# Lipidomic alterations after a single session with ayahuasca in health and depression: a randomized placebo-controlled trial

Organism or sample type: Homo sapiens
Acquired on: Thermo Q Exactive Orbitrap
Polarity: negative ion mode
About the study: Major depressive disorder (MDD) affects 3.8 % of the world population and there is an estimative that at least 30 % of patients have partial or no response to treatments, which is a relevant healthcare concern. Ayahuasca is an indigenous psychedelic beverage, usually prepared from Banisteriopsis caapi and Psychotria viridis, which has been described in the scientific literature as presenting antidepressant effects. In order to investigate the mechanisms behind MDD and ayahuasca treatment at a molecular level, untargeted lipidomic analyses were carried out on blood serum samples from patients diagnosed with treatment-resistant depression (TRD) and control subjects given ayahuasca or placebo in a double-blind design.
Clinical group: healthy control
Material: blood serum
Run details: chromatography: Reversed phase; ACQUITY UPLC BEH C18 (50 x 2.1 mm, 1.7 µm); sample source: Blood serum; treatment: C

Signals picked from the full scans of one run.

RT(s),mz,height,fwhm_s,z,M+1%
30,451.8748,3.0e5,15,1,38
30,766.6900,1.8e5,14,-,-
30,550.8597,1.5e5,23,-,-
30,241.0566,1.1e5,12,-,-
30,122.0329,8.0e4,9,-,-
31,689.7122,1.4e5,22,-,-
31,376.8913,1.2e5,22,-,-
31,625.8401,1.2e5,9,-,-
31,414.8215,1.0e5,17,-,-
31,808.6453,7.7e4,7,-,-
31,886.6229,7.6e4,5,-,-
31,547.8627,3.2e5,12,1,33
31,188.8975,2.9e5,18,-,-
31,471.8821,2.1e5,10,-,-
31,378.9404,1.4e5,19,-,-
31,470.8279,1.3e5,25,-,-
31,394.9035,1.2e5,11,-,-
31,298.9659,1.1e5,35,-,-
31,357.9745,1.1e5,15,-,-
32,190.8945,2.2e5,16,-,-
32,467.3124,1.3e5,17,-,-
32,370.9228,1.3e5,17,-,-
32,296.9198,1.2e5,15,-,-
33,385.9704,2.4e5,15,-,-
33,273.0981,7.7e4,7,-,-
33,312.9064,7.7e4,7,-,-
34,433.9550,2.2e5,17,-,-
34,513.8378,8.7e4,6,-,-
34,125.9000,2.3e5,12,-,-
34,117.0193,9.5e4,14,-,-
34,127.0764,8.2e4,9,-,-
34,357.1919,7.8e4,10,-,-
35,452.0721,1.3e5,17,-,-
35,417.3220,8.4e4,71,-,-
36,307.9931,4.2e5,18,1,16
36,512.8384,2.0e5,19,-,-
37,172.9499,1.3e5,10,-,-
37,377.0034,7.9e4,20,-,-
37,470.2610,7.9e4,7,-,-
37,254.9065,7.9e4,4,-,-
37,139.0231,7.7e4,6,-,-
37,546.2590,2.1e5,15,1,47
37,458.0101,1.8e5,15,1,37
37,141.0109,1.5e5,10,-,-
37,489.2477,1.3e5,17,-,-
37,530.0491,9.0e4,9,-,-
38,314.8733,9.3e4,15,-,-
39,249.1496,7.7e4,9,-,-
39,125.9001,2.0e5,7,-,-
39,172.9516,9.4e4,7,-,-
39,118.0411,9.3e4,12,-,-
39,149.0607,8.5e4,12,-,-
40,435.8606,1.6e5,30,-,-
41,534.8202,8.0e4,10,-,-
42,130.9921,3.0e5,11,-,-
42,141.0111,2.2e5,7,-,-
42,654.8082,1.2e5,16,-,-
42,172.9502,1.2e5,31,-,-
42,331.1763,8.5e4,10,-,-
42,168.9993,8.5e4,60,-,-
44,170.9847,1.4e5,4,-,-
44,290.8835,1.1e5,9,-,-
45,126.9051,4.8e5,4,-,-
45,172.9913,4.7e5,4,-,-
45,212.9284,4.3e5,4,-,-
45,212.0022,3.2e5,4,-,-
45,424.8561,3.1e5,5,1,29
45,136.8632,3.0e5,4,-,-
45,238.8913,2.9e5,3,-,-
45,188.9863,2.7e5,4,-,-
45,269.9010,2.7e5,4,-,-
45,519.2397,2.3e5,4,1,25
45,140.9865,2.0e5,6,-,-
45,334.8635,1.9e5,4,-,-
45,192.9467,1.9e5,4,-,-
45,350.8498,1.3e5,9,-,-
45,230.0126,1.1e5,3,-,-
45,306.9917,1.0e5,4,-,-
45,182.0459,9.5e4,8,-,-
45,432.9879,9.5e4,4,-,-
45,416.9233,9.0e4,3,-,-
45,260.8732,4.6e5,4,-,-
45,165.0192,4.1e5,4,-,-
45,154.9187,3.5e5,4,-,-
45,216.9093,3.5e5,4,-,-
45,115.0037,3.3e5,4,-,-
45,176.9006,3.1e5,4,-,-
45,354.0132,2.9e5,4,-,-
45,167.8366,2.6e5,4,-,-
45,169.8340,2.6e5,4,-,-
45,140.9129,2.6e5,7,-,-
45,226.0179,2.0e5,4,-,-
45,168.0239,1.9e5,4,-,-
45,274.8967,1.9e5,6,-,-
45,368.8824,1.8e5,4,-,-
45,318.8318,1.8e5,3,-,-
45,234.8591,1.7e5,3,-,-
45,243.0873,1.7e5,2,-,-
45,130.9572,1.5e5,3,-,-
45,349.8750,1.4e5,4,-,-
45,189.0405,1.3e5,3,-,-
45,522.8407,1.3e5,3,-,-
45,165.0053,1.3e5,4,-,-
45,314.8891,1.2e5,7,-,-
45,125.0431,1.2e5,86,-,-
45,236.8560,1.2e5,3,-,-
45,230.9164,1.2e5,15,-,-
45,356.0103,1.1e5,5,-,-
45,229.1079,1.1e5,6,-,-
45,460.7628,1.0e5,3,-,-
45,385.1506,9.7e4,4,-,-
45,427.0501,9.3e4,4,-,-
45,375.1660,7.7e4,20,-,-
46,141.0111,3.3e5,7,-,-
46,118.9695,3.1e5,6,-,-
46,520.8439,2.4e5,4,-,-
46,131.0349,2.4e5,5,-,-
46,258.9036,1.9e5,5,-,-
46,245.1028,1.8e5,4,-,-
46,142.9098,1.7e5,6,-,-
46,194.9277,1.7e5,4,-,-
46,220.9413,1.4e5,4,-,-
46,273.0980,1.3e5,4,-,-
46,118.9420,1.3e5,4,-,-
46,239.9795,1.3e5,4,-,-
46,276.9312,1.2e5,5,-,-
46,255.0874,1.2e5,7,-,-
46,342.8761,1.1e5,4,-,-
46,437.1450,1.1e5,4,-,-
46,153.0192,1.0e5,5,-,-
46,202.9969,1.0e5,7,-,-
46,202.9409,9.2e4,4,-,-
46,374.9094,8.3e4,6,-,-
46,372.8860,7.9e4,12,-,-
47,367.1586,3.3e5,4,-,-
47,271.9846,2.6e5,4,-,-
47,117.0193,2.3e5,5,-,-
47,445.2079,1.9e5,5,-,-
47,171.0662,1.6e5,9,-,-
47,181.0506,1.6e5,5,-,-
47,239.0923,1.2e5,3,-,-
47,575.2707,1.1e5,3,-,-
47,301.1293,1.0e5,42,-,-
47,221.0817,9.7e4,6,-,-
47,198.9755,8.8e4,6,-,-
47,315.1450,3.9e5,5,-,-
47,369.1741,2.2e5,5,-,-
47,125.9000,1.9e5,8,-,-
48,128.0353,1.5e5,4,-,-
48,397.2049,8.9e4,4,-,-
49,185.0818,4.4e5,6,-,-
49,137.0356,1.9e5,5,-,-
49,146.9594,1.6e5,3,-,-
49,159.1025,1.2e5,12,-,-
49,211.0975,1.1e5,7,-,-
49,259.1186,1.0e5,42,-,-
49,172.9644,9.3e4,22,-,-
49,203.0925,8.4e4,7,-,-
49,174.9469,8.0e4,7,-,-
50,140.9718,2.4e5,7,-,-
50,144.0276,2.3e5,4,-,-
50,149.0607,1.8e5,9,-,-
50,131.0713,1.5e5,9,-,-
50,186.1135,1.5e5,8,-,-
50,373.0104,1.5e5,21,-,-
50,334.9927,1.3e5,41,-,-
50,146.9181,8.4e4,58,-,-
50,271.2279,8.3e4,4,-,-
50,291.0075,2.2e5,33,-,-
50,173.1181,1.4e5,16,-,-
50,116.9345,7.6e4,30,-,-
51,224.0233,2.4e5,30,1,26
51,478.9338,2.4e5,25,-,-
51,309.1706,2.2e5,6,-,-
51,146.9720,1.6e5,13,-,-
51,146.9598,1.5e5,10,-,-
51,468.3072,1.2e5,14,-,-
51,463.0122,1.0e5,27,-,-
51,163.0764,1.0e5,4,-,-
51,117.0557,8.3e4,18,-,-
51,616.8230,8.0e4,40,-,-
52,242.1761,4.0e5,6,1,19
52,221.1546,3.2e5,5,-,-
52,449.1498,2.4e5,5,-,-
52,332.8839,1.6e5,45,-,-
52,447.1342,1.0e5,4,-,-
52,101.9808,7.8e4,7,-,-
52,329.2333,7.7e4,7,-,-
53,269.1312,4.5e5,5,1,25
53,378.1530,3.2e5,4,-,-
53,141.0608,2.5e5,6,-,-
53,345.0152,1.1e5,30,-,-
53,146.9706,1.1e5,10,-,-
53,147.0131,8.7e4,10,-,-
53,306.0265,2.1e5,28,-,-
53,220.1464,1.8e5,5,-,-
53,556.8565,1.6e5,34,-,-
53,469.0289,1.5e5,18,-,-
53,351.1344,1.2e5,4,-,-
53,145.0869,1.1e5,19,-,-
